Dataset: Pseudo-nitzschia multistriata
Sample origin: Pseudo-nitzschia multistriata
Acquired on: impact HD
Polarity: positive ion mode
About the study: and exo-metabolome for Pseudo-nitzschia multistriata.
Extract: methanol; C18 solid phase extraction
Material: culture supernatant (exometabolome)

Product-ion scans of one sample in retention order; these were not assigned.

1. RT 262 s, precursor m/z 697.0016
99.0379, 18 / 115.0354, 44 / 117.0517, 98 / 157.0708, 44 / 157.0907, 32 / 175.1031, 100 / 186.0962, 62 / 233.1528, 73 / 234.1556, 16 / 244.1454, 17 / 291.1992, 22 / 313.1802, 40 / 331.1966, 31 / 371.2343, 22 / 389.2419, 63 / 445.2693, 21 / 447.2867, 72 / 448.2899, 21 / 505.3281, 62 / 545.3607, 17 / 563.3737, 55 / 621.4171, 56 / 679.4653, 36 / 680.4631, 22 / 693.4803, 21 / 694.4408, 27 / 695.3572, 17 / 695.4678, 29

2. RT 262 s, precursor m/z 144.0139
84.9670, 4 / 85.9743, 4 / 98.9847, 4 / 111.9820, 37 / 112.9899, 100 / 113.9943, 8 / 114.9862, 7 / 121.9285, 22 / 123.9266, 3 / 126.0005, 38 / 131.9265, 5 / 144.0131, 25

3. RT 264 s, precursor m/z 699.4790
80.9857, 2 / 97.0210, 2 / 101.0557, 2 / 117.0531, 5 / 158.0506, 5 / 159.1053, 4 / 160.0123, 2 / 175.1035, 5 / 177.0632, 3 / 192.1110, 2 / 197.0548, 2 / 233.1544, 3 / 307.1696, 2 / 329.1451, 4 / 337.1481, 3 / 389.2405, 5 / 447.2861, 5 / 505.3298, 4 / 561.3598, 2 / 563.3791, 3 / 621.4195, 4 / 679.4630, 3 / 696.3947, 3 / 696.4499, 2 / 697.3773, 4 / 697.4561, 4 / 697.5413, 2 / 699.4800, 100

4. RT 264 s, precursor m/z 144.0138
70.9470, 3 / 85.9729, 5 / 97.9653, 4 / 111.9822, 31 / 112.9900, 100 / 113.9927, 6 / 114.9858, 4 / 121.9279, 21 / 126.0002, 23 / 127.0030, 5 / 144.0138, 25

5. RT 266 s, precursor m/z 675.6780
83.0407, 6 / 95.0432, 7 / 97.0226, 3 / 97.0592, 6 / 111.0778, 7 / 114.0523, 4 / 121.0630, 6 / 125.0589, 4 / 125.0949, 4 / 128.0713, 5 / 135.0799, 7 / 142.0882, 5 / 149.0993, 7 / 153.0951, 4 / 156.1069, 5 / 163.1173, 4 / 170.1246, 4 / 226.1920, 4 / 254.2290, 4 / 268.2462, 4 / 282.2586, 4 / 303.2898, 14 / 304.2946, 4 / 321.3008, 29 / 322.3035, 4 / 338.3281, 100 / 339.3312, 25 / 673.4930, 6

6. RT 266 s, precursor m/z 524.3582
106.0240, 17 / 109.0583, 12 / 151.0771, 10 / 156.0381, 11 / 160.0150, 14 / 165.1329, 11 / 177.0622, 10 / 181.0562, 23 / 195.0704, 11 / 197.0477, 10 / 209.0527, 14 / 223.0697, 13 / 237.0890, 10 / 253.0819, 10 / 263.1473, 10 / 279.1400, 10 / 295.1342, 14 / 493.2672, 37 / 494.2809, 18 / 505.3594, 10 / 521.2736, 13 / 521.3400, 15 / 521.3727, 20 / 522.2791, 11 / 522.3985, 20 / 522.4568, 10 / 522.5951, 92 / 524.3583, 100

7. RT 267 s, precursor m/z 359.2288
87.9775, 2 / 144.0142, 2 / 160.0101, 2 / 163.0823, 2 / 169.0577, 2 / 179.0357, 2 / 192.1125, 2 / 288.1284, 2 / 299.1432, 2 / 317.1655, 1 / 357.1416, 6 / 357.2080, 3 / 357.2458, 3 / 357.2793, 2 / 359.2287, 100

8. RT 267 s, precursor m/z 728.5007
80.9852, 1 / 115.0369, 1 / 117.0531, 6 / 157.0696, 2 / 157.0906, 1 / 175.1037, 4 / 184.0456, 1 / 186.0960, 2 / 197.0884, 1 / 233.1526, 3 / 291.2009, 1 / 313.1852, 1 / 331.1930, 1 / 371.2316, 1 / 389.2426, 2 / 429.2784, 1 / 447.2882, 2 / 487.3174, 1 / 505.3252, 2 / 563.3716, 2 / 621.4230, 1 / 679.4619, 1 / 685.4344, 11 / 686.4442, 5 / 687.4417, 2 / 725.4732, 1 / 726.4769, 1 / 728.5013, 100

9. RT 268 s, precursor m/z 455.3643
97.0222, 1 / 110.0655, 1 / 121.0626, 1 / 122.0589, 1 / 123.0033, 2 / 123.0442, 2 / 131.0373, 1 / 144.0141, 2 / 152.0739, 1 / 153.0616, 1 / 163.0425, 1 / 165.0597, 1 / 179.0823, 1 / 193.0585, 1 / 209.0564, 2 / 253.1157, 1 / 267.0959, 2 / 267.1342, 1 / 275.1446, 1 / 281.1259, 1 / 295.1316, 1 / 337.1410, 1 / 371.1531, 2 / 440.2248, 1 / 453.1752, 1 / 453.2378, 2 / 453.3461, 14 / 455.3639, 100

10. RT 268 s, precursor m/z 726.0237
80.9857, 11 / 99.0372, 12 / 115.0369, 19 / 117.0528, 88 / 157.0728, 23 / 175.1034, 82 / 186.0971, 35 / 215.1236, 14 / 233.1521, 30 / 273.1689, 11 / 313.1815, 12 / 331.1996, 11 / 387.2220, 15 / 389.2437, 24 / 429.2724, 12 / 447.2881, 34 / 448.2967, 12 / 505.3271, 23 / 551.3314, 16 / 563.3735, 28 / 608.3981, 15 / 621.4142, 22 / 664.4588, 15 / 679.4628, 17 / 685.4353, 100 / 686.4379, 62 / 723.5129, 13 / 723.6615, 20

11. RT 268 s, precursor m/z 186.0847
82.0199, 30 / 83.0020, 3 / 83.0236, 4 / 94.0213, 4 / 96.0387, 3 / 100.0357, 6 / 126.0023, 3 / 184.0821, 3 / 186.0853, 100

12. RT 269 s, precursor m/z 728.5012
99.0384, 1 / 115.0350, 1 / 117.0522, 3 / 157.0715, 1 / 175.1042, 3 / 184.0460, 1 / 186.0956, 2 / 215.1193, 1 / 233.1538, 2 / 255.1357, 1 / 291.2003, 1 / 313.1854, 1 / 331.1948, 1 / 371.2280, 1 / 387.2243, 1 / 389.2392, 2 / 390.2469, 1 / 447.2857, 2 / 448.2902, 1 / 505.3294, 2 / 563.3752, 2 / 621.4178, 1 / 679.4603, 2 / 680.4637, 1 / 685.4373, 5 / 686.4419, 3 / 687.4404, 1 / 728.5018, 100

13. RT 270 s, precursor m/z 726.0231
99.0394, 17 / 117.0527, 82 / 157.0716, 27 / 157.0906, 19 / 175.1033, 48 / 186.0980, 29 / 215.1192, 21 / 233.1521, 44 / 291.1999, 16 / 313.1816, 22 / 331.1940, 18 / 371.2284, 15 / 389.2415, 47 / 445.2695, 14 / 447.2859, 49 / 448.2872, 13 / 505.3319, 41 / 551.3254, 14 / 563.3789, 24 / 582.3646, 42 / 583.3703, 18 / 621.4175, 26 / 639.4426, 28 / 640.4406, 20 / 663.4490, 14 / 679.4594, 22 / 685.4355, 100 / 686.4388, 42

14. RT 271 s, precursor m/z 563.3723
137.0227, 2 / 241.0284, 3 / 259.0411, 16 / 395.2126, 2 / 427.2411, 100 / 428.2445, 24 / 429.2409, 7 / 563.3719, 11

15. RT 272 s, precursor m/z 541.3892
81.0240, 6 / 85.0195, 4 / 109.0248, 18 / 110.0327, 8 / 113.0582, 3 / 127.0389, 10 / 137.0976, 5 / 141.0567, 24 / 142.0625, 2 / 159.0149, 10 / 187.0145, 28 / 187.0689, 7 / 188.0176, 2 / 201.1408, 17 / 202.1455, 2 / 299.2246, 3 / 327.2217, 9 / 359.2493, 9 / 360.2501, 3 / 373.2298, 54 / 374.2328, 13 / 375.2315, 4 / 387.2467, 100 / 388.2497, 28 / 389.2451, 6 / 405.2572, 24 / 406.2640, 7

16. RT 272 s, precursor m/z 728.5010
85.0567, 8 / 89.0154, 26 / 113.0946, 4 / 117.0529, 10 / 131.0359, 5 / 133.0503, 54 / 158.0504, 4 / 175.1035, 5 / 177.0839, 39 / 184.0444, 5 / 221.1156, 8 / 233.1514, 4 / 309.1768, 5 / 341.3301, 9 / 385.3575, 10 / 387.2463, 6 / 405.2578, 9 / 459.2729, 11 / 563.3711, 4 / 583.3695, 4 / 621.4169, 5 / 640.4409, 5 / 685.4375, 30 / 686.4453, 16 / 711.5648, 25 / 712.5701, 7 / 726.5164, 4 / 728.5018, 100

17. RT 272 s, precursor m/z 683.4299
91.0147, 19 / 133.0498, 71 / 167.0249, 24 / 177.0839, 26 / 193.0558, 19 / 223.0402, 38 / 224.0445, 15 / 225.0207, 24 / 284.9919, 39 / 285.9944, 21 / 299.0433, 42 / 355.0584, 98 / 356.0595, 31 / 357.0551, 17 / 359.0153, 100 / 360.0172, 21 / 361.0243, 16 / 367.1631, 19 / 371.0912, 19 / 373.0745, 18 / 411.1523, 28 / 429.0832, 34 / 487.3047, 26 / 495.2672, 21 / 547.2922, 19 / 551.3326, 16 / 582.3655, 99 / 583.3751, 27

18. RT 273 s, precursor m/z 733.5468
184.0462, 1 / 731.5369, 1 / 733.5467, 100

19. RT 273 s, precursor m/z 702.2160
72.9989, 7 / 91.0135, 8 / 149.0119, 5 / 167.0258, 15 / 223.0403, 52 / 224.0406, 11 / 225.0210, 21 / 281.0309, 7 / 284.9916, 37 / 285.9925, 9 / 297.0663, 9 / 299.0457, 70 / 300.0469, 16 / 301.0424, 8 / 303.0037, 9 / 341.0046, 7 / 355.0576, 100 / 356.0594, 31 / 357.0569, 20 / 359.0170, 60 / 360.0183, 17 / 361.0151, 12 / 371.0890, 24 / 372.0922, 8 / 373.0700, 9 / 429.0822, 15 / 430.0808, 8 / 445.1134, 5

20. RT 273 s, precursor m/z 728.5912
85.0569, 7 / 89.0160, 78 / 111.0791, 8 / 117.0529, 20 / 125.0951, 8 / 131.0340, 7 / 133.0503, 87 / 158.0488, 13 / 177.0827, 67 / 183.1829, 6 / 184.0444, 21 / 209.0549, 6 / 221.1142, 13 / 237.0871, 8 / 253.2722, 7 / 297.2958, 7 / 341.3253, 9 / 389.2458, 8 / 413.2395, 7 / 415.2441, 8 / 487.3068, 9 / 685.4388, 100 / 686.4434, 56 / 687.4476, 16 / 711.5667, 17 / 712.5589, 8 / 726.5391, 14 / 728.5892, 32

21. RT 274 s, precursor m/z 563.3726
109.9948, 2 / 123.0037, 5 / 124.0123, 2 / 137.0238, 5 / 168.0070, 3 / 209.0540, 2 / 241.0275, 3 / 245.1317, 2 / 259.0418, 19 / 260.0400, 3 / 261.0434, 4 / 282.2609, 3 / 310.2968, 4 / 395.1747, 2 / 395.2146, 3 / 427.2408, 100 / 428.2463, 30 / 429.2426, 8 / 561.3961, 8 / 561.4788, 3 / 563.3724, 21

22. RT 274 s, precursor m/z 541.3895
81.0246, 10 / 85.0201, 13 / 109.0259, 19 / 110.0324, 13 / 113.0591, 6 / 127.0399, 9 / 137.0981, 9 / 141.0567, 25 / 144.0144, 8 / 159.0131, 7 / 186.0845, 5 / 187.0135, 36 / 193.0520, 6 / 201.1421, 19 / 237.0902, 9 / 265.0831, 7 / 299.2291, 6 / 323.1339, 7 / 327.2229, 7 / 359.2502, 15 / 373.2281, 28 / 374.2351, 11 / 387.2468, 100 / 388.2511, 28 / 389.2414, 8 / 405.2551, 26 / 539.2717, 8 / 539.4303, 6

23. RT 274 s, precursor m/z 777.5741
104.0650, 3 / 123.0041, 6 / 181.0558, 5 / 184.0449, 5 / 193.0601, 5 / 251.1036, 4 / 267.1017, 6 / 278.1771, 4 / 293.1634, 3 / 295.1360, 4 / 357.1352, 4 / 379.1612, 5 / 393.1961, 5 / 397.1762, 4 / 401.2057, 4 / 457.2313, 4 / 563.3718, 3 / 643.3407, 4 / 689.5289, 10 / 690.5209, 7 / 715.5760, 3 / 774.4439, 4 / 774.5580, 4 / 774.6008, 4 / 775.4203, 4 / 775.5308, 8 / 775.5663, 11 / 777.5781, 100

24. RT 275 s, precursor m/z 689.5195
121.0655, 3 / 123.0059, 4 / 137.0219, 4 / 149.0660, 3 / 184.0445, 11 / 195.0744, 4 / 197.0533, 3 / 209.0542, 3 / 209.0929, 2 / 241.0839, 4 / 253.0845, 3 / 255.1008, 4 / 295.1356, 2 / 329.1426, 3 / 357.1357, 4 / 395.2613, 2 / 473.2920, 9 / 474.3012, 4 / 487.3016, 6 / 488.3082, 6 / 492.2794, 3 / 505.3165, 17 / 506.3218, 3 / 601.4675, 3 / 686.4384, 24 / 687.4359, 12 / 687.5182, 7 / 689.5190, 100

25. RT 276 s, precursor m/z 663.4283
195.0361, 3 / 209.0533, 6 / 210.0629, 2 / 223.0704, 2 / 265.1219, 3 / 309.1168, 2 / 341.0919, 3 / 359.1013, 18 / 360.1068, 3 / 439.1909, 2 / 465.2943, 7 / 495.2671, 6 / 527.2975, 100 / 528.3018, 29 / 529.3009, 8 / 551.3250, 2 / 660.5087, 8 / 661.5027, 3 / 663.4290, 33

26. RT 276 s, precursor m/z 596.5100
89.0155, 87 / 117.0517, 13 / 122.0582, 12 / 133.0498, 100 / 137.0251, 18 / 139.0406, 13 / 144.0135, 17 / 177.0846, 38 / 179.0397, 23 / 183.0325, 17 / 195.0831, 13 / 209.0526, 16 / 221.1181, 12 / 253.1095, 13 / 255.0950, 13 / 255.1390, 40 / 279.1001, 16 / 307.1347, 21 / 309.1455, 13 / 310.2928, 47 / 311.2929, 13 / 327.1876, 27 / 327.3235, 15 / 357.1339, 13 / 513.4103, 24 / 579.4662, 15 / 593.3670, 12 / 594.4393, 13

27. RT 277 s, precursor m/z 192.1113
71.9968, 3 / 91.0106, 48 / 92.0148, 2 / 109.0249, 26 / 118.0263, 3 / 119.0122, 100 / 120.0161, 9 / 192.1113, 6

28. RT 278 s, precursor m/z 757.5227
99.0380, 1 / 115.0359, 2 / 117.0521, 4 / 157.0687, 1 / 157.0917, 1 / 175.1037, 3 / 184.0455, 2 / 186.0978, 3 / 233.1526, 3 / 255.1351, 1 / 313.1859, 1 / 331.1958, 1 / 372.2353, 1 / 389.2392, 3 / 445.2690, 1 / 447.2881, 3 / 448.2924, 1 / 505.3250, 2 / 506.3322, 1 / 563.3757, 2 / 621.4224, 2 / 679.4631, 2 / 680.4597, 1 / 737.5098, 1 / 738.5056, 1 / 754.6237, 1 / 755.5202, 1 / 757.5228, 100

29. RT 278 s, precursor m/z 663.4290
123.0039, 2 / 182.0263, 4 / 195.0357, 4 / 196.0448, 3 / 209.0537, 2 / 223.0702, 4 / 237.0865, 4 / 295.0995, 3 / 359.1011, 23 / 360.1041, 4 / 495.2607, 6 / 496.2655, 3 / 527.2975, 100 / 528.3009, 31 / 529.2985, 8 / 530.3036, 2 / 551.3249, 4 / 660.5142, 18 / 661.5096, 5 / 663.4285, 32

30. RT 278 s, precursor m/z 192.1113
64.9876, 3 / 91.0106, 53 / 92.0146, 6 / 109.0249, 21 / 118.0256, 2 / 119.0119, 100 / 120.0150, 7 / 192.1111, 10

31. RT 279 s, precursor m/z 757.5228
99.0380, 1 / 115.0369, 1 / 117.0531, 4 / 157.0709, 2 / 157.0929, 1 / 158.0516, 1 / 175.1040, 3 / 184.0450, 2 / 186.0946, 2 / 233.1509, 2 / 244.1431, 1 / 291.2006, 1 / 313.1805, 1 / 331.1941, 1 / 371.2249, 1 / 389.2442, 2 / 390.2439, 1 / 445.2678, 1 / 447.2831, 4 / 448.2882, 1 / 505.3284, 3 / 563.3707, 2 / 621.4166, 3 / 679.4599, 3 / 680.4674, 1 / 737.5035, 2 / 738.5067, 1 / 757.5225, 100

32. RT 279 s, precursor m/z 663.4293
124.0118, 6 / 137.0228, 3 / 182.0255, 3 / 184.0468, 4 / 209.0548, 5 / 251.1057, 5 / 295.0997, 4 / 329.1419, 3 / 355.2153, 3 / 357.1328, 4 / 359.1019, 25 / 383.1381, 4 / 439.1910, 4 / 465.2888, 4 / 495.2620, 28 / 496.2654, 8 / 527.2983, 100 / 528.3002, 32 / 529.2998, 7 / 551.3259, 9 / 552.3323, 8 / 607.3928, 4 / 659.5093, 5 / 660.5110, 57 / 661.3953, 7 / 661.4427, 4 / 661.5157, 25 / 663.4283, 30

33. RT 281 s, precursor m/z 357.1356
83.0416, 5 / 87.0000, 5 / 87.9776, 10 / 88.0651, 5 / 109.0607, 8 / 111.0032, 5 / 113.0188, 4 / 114.0498, 5 / 123.0072, 7 / 123.0438, 8 / 131.0491, 4 / 142.0881, 13 / 175.0793, 5 / 237.0903, 5 / 273.1516, 6 / 316.9197, 4 / 354.3619, 6 / 355.1494, 4 / 355.2672, 15 / 357.1361, 100

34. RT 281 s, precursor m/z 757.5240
99.0398, 3 / 103.0345, 3 / 117.0526, 11 / 157.0717, 4 / 159.1066, 3 / 175.1034, 6 / 184.0456, 6 / 186.0933, 6 / 239.0700, 3 / 291.1995, 4 / 325.1455, 3 / 357.1339, 3 / 389.2411, 5 / 447.2895, 5 / 505.3343, 4 / 506.3315, 2 / 563.3712, 3 / 619.3464, 3 / 621.4196, 5 / 622.4208, 3 / 627.3527, 4 / 737.5192, 3 / 754.5110, 2 / 754.6232, 6 / 755.4674, 11 / 755.5600, 3 / 755.6181, 5 / 757.5239, 100

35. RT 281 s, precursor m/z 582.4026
115.0715, 2 / 123.0444, 1 / 139.0402, 1 / 145.0171, 1 / 157.0940, 1 / 173.1224, 4 / 181.0586, 1 / 185.1078, 1 / 193.0575, 1 / 209.0500, 1 / 235.1059, 1 / 237.0860, 1 / 251.1079, 2 / 267.1045, 1 / 291.1367, 1 / 357.1319, 1 / 358.1349, 1 / 359.1555, 1 / 371.2295, 1 / 430.2808, 1 / 521.3107, 1 / 537.3022, 2 / 579.3287, 1 / 582.4019, 100

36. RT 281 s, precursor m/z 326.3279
74.0136, 2 / 97.0240, 2 / 98.9426, 13 / 109.0237, 2 / 123.0402, 3 / 124.0466, 2 / 128.0162, 3 / 133.0598, 2 / 137.0286, 2 / 149.1003, 2 / 160.0896, 2 / 179.0406, 2 / 183.0380, 3 / 186.1930, 2 / 192.1113, 2 / 193.0646, 3 / 197.0526, 3 / 209.0531, 2 / 284.2725, 2 / 284.3130, 7 / 326.3273, 100

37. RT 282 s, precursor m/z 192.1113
64.9888, 2 / 91.0105, 47 / 92.0141, 4 / 109.0246, 25 / 118.0272, 4 / 119.0116, 100 / 120.0154, 6 / 192.1126, 8

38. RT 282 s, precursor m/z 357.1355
87.9775, 8 / 97.0225, 4 / 124.0539, 3 / 137.0617, 5 / 149.1034, 4 / 179.0752, 4 / 191.0433, 3 / 192.1140, 6 / 209.0558, 3 / 211.0657, 4 / 229.9766, 3 / 318.9088, 3 / 355.2657, 10 / 357.1355, 100

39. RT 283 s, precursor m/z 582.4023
97.0200, 2 / 115.0752, 1 / 119.0493, 2 / 123.0056, 3 / 123.0426, 2 / 137.0198, 2 / 144.0162, 3 / 173.1251, 5 / 179.0436, 2 / 181.0530, 1 / 195.0658, 2 / 251.1048, 4 / 253.1191, 1 / 269.1133, 2 / 293.1551, 2 / 311.1306, 2 / 311.2078, 2 / 357.1342, 3 / 369.1443, 2 / 370.2585, 1 / 371.2255, 2 / 387.2632, 2 / 521.2970, 1 / 537.2894, 2 / 558.0107, 1 / 579.4368, 2 / 580.3548, 2 / 582.4007, 100

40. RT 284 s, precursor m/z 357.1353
87.9772, 18 / 109.0223, 3 / 111.0393, 4 / 113.0212, 4 / 123.0777, 4 / 133.0664, 7 / 137.0614, 3 / 142.9066, 3 / 153.0592, 3 / 166.0647, 5 / 169.0620, 3 / 202.0555, 3 / 211.0704, 4 / 217.0976, 3 / 316.9201, 4 / 318.9065, 3 / 355.1935, 3 / 355.2687, 10 / 357.1363, 100

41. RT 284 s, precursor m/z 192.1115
91.0106, 48 / 92.0139, 4 / 109.0247, 18 / 118.0261, 3 / 119.0121, 100 / 120.0151, 10 / 192.1118, 9

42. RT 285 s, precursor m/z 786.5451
117.0521, 9 / 122.0590, 7 / 124.0490, 4 / 157.0699, 2 / 157.0923, 2 / 175.1044, 6 / 184.0450, 2 / 186.0947, 5 / 215.1230, 3 / 233.1551, 5 / 244.1439, 2 / 291.2000, 4 / 313.1833, 2 / 331.1971, 2 / 387.2111, 2 / 389.2404, 4 / 447.2844, 2 / 505.3311, 4 / 563.3700, 2 / 607.3913, 3 / 622.4084, 2 / 663.4457, 2 / 664.4658, 2 / 679.4590, 2 / 737.5092, 3 / 784.5167, 2 / 785.0194, 2 / 786.5443, 100

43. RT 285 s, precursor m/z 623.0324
125.9550, 6 / 289.9270, 8 / 290.9101, 4 / 311.9308, 5 / 331.9404, 12 / 351.9464, 7 / 353.9437, 4 / 391.9653, 4 / 393.9604, 17 / 395.9595, 6 / 411.9712, 4 / 413.9656, 11 / 414.9627, 4 / 415.9627, 12 / 416.9482, 4 / 455.9812, 15 / 457.9773, 6 / 475.9873, 18 / 477.9829, 40 / 478.9820, 5 / 540.0021, 91 / 541.0070, 9 / 558.0153, 35 / 559.0161, 4 / 621.4213, 5 / 623.0319, 100

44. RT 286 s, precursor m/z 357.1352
87.9767, 14 / 97.0210, 5 / 109.0637, 5 / 123.0910, 3 / 124.0487, 3 / 142.9042, 28 / 147.0877, 3 / 163.0452, 4 / 166.0739, 3 / 169.0552, 3 / 180.0827, 3 / 275.1781, 3 / 316.9126, 4 / 355.1421, 21 / 355.2713, 10 / 357.1352, 100

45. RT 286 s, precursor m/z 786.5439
80.9842, 2 / 117.0523, 5 / 122.0596, 3 / 124.0497, 2 / 157.0695, 2 / 159.1081, 1 / 175.1031, 5 / 186.0948, 4 / 215.1199, 2 / 233.1523, 4 / 244.1456, 1 / 291.2033, 1 / 313.1834, 2 / 357.1360, 1 / 371.2321, 1 / 387.2220, 1 / 389.2420, 3 / 447.2857, 2 / 503.3139, 1 / 505.3328, 3 / 506.3362, 1 / 563.3765, 3 / 607.3980, 1 / 621.4164, 2 / 679.4621, 2 / 680.4542, 1 / 737.5004, 3 / 786.5441, 100

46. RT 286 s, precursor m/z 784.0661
80.9857, 20 / 115.0364, 17 / 117.0525, 100 / 122.0597, 50 / 124.0495, 32 / 157.0714, 21 / 157.0901, 34 / 175.1035, 96 / 176.1073, 18 / 184.0457, 37 / 186.0969, 55 / 233.1520, 40 / 291.1994, 31 / 389.2401, 45 / 429.2778, 24 / 447.2857, 40 / 448.2841, 19 / 505.3318, 45 / 563.3774, 27 / 621.4128, 22 / 663.4517, 24 / 679.4576, 27 / 680.4551, 19 / 735.4900, 17 / 737.5058, 23 / 738.5097, 19 / 780.6426, 40 / 781.6430, 53

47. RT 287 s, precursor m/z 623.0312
287.9308, 6 / 311.9298, 4 / 331.9397, 8 / 333.9357, 5 / 351.9527, 4 / 353.9419, 4 / 373.9552, 4 / 393.9602, 11 / 395.9566, 4 / 413.9669, 12 / 415.9645, 16 / 455.9805, 17 / 457.9758, 6 / 475.9872, 16 / 477.9827, 34 / 478.9773, 5 / 540.0021, 86 / 541.0118, 9 / 558.0146, 29 / 602.0265, 4 / 623.0318, 100

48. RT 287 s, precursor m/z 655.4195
123.0044, 4 / 123.0780, 4 / 124.0455, 3 / 139.0423, 3 / 181.0572, 3 / 193.0543, 3 / 197.0525, 3 / 237.0879, 6 / 329.1396, 3 / 339.1191, 4 / 351.1282, 4 / 355.1453, 3 / 357.1356, 7 / 358.1335, 4 / 367.1613, 4 / 381.1745, 3 / 383.1574, 100 / 384.1621, 14 / 385.1727, 3 / 463.3656, 5 / 517.2722, 4 / 519.2905, 42 / 520.2897, 12 / 521.2976, 4 / 556.3499, 29 / 557.3535, 12 / 653.4134, 3 / 653.4534, 4

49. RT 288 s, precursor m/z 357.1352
87.9776, 21 / 103.0328, 3 / 111.0039, 3 / 111.0395, 3 / 123.0432, 7 / 123.0762, 3 / 135.0454, 5 / 135.0822, 4 / 137.1026, 3 / 142.9044, 35 / 151.1111, 3 / 211.0694, 3 / 318.9090, 3 / 340.0272, 3 / 355.1421, 29 / 355.2064, 3 / 355.2699, 11 / 357.1355, 100

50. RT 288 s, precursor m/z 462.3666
123.0415, 1 / 135.0475, 1 / 142.0213, 1 / 144.0110, 1 / 195.0708, 1 / 220.0854, 1 / 238.1031, 1 / 261.1307, 1 / 308.2248, 2 / 332.2230, 11 / 333.2252, 4 / 348.2194, 1 / 348.2577, 6 / 349.2635, 2 / 350.2359, 5 / 351.2456, 2 / 389.2407, 1 / 390.2683, 2 / 391.2770, 8 / 392.2824, 2 / 405.2977, 1 / 420.3563, 1 / 444.3539, 3 / 445.3526, 1 / 459.3246, 1 / 460.2883, 1 / 460.4067, 1 / 462.3668, 100

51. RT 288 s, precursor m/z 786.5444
80.9847, 2 / 99.0366, 1 / 117.0529, 5 / 122.0583, 2 / 123.0600, 2 / 124.0494, 2 / 157.0703, 3 / 158.0498, 2 / 175.1028, 3 / 186.0975, 3 / 233.1527, 3 / 244.1438, 2 / 291.1998, 2 / 313.1827, 2 / 331.1956, 2 / 389.2390, 2 / 447.2882, 3 / 505.3305, 4 / 563.3753, 3 / 564.3692, 2 / 608.3931, 1 / 621.4111, 2 / 622.4281, 2 / 679.4621, 3 / 680.4610, 2 / 737.5067, 3 / 738.5147, 2 / 786.5434, 100
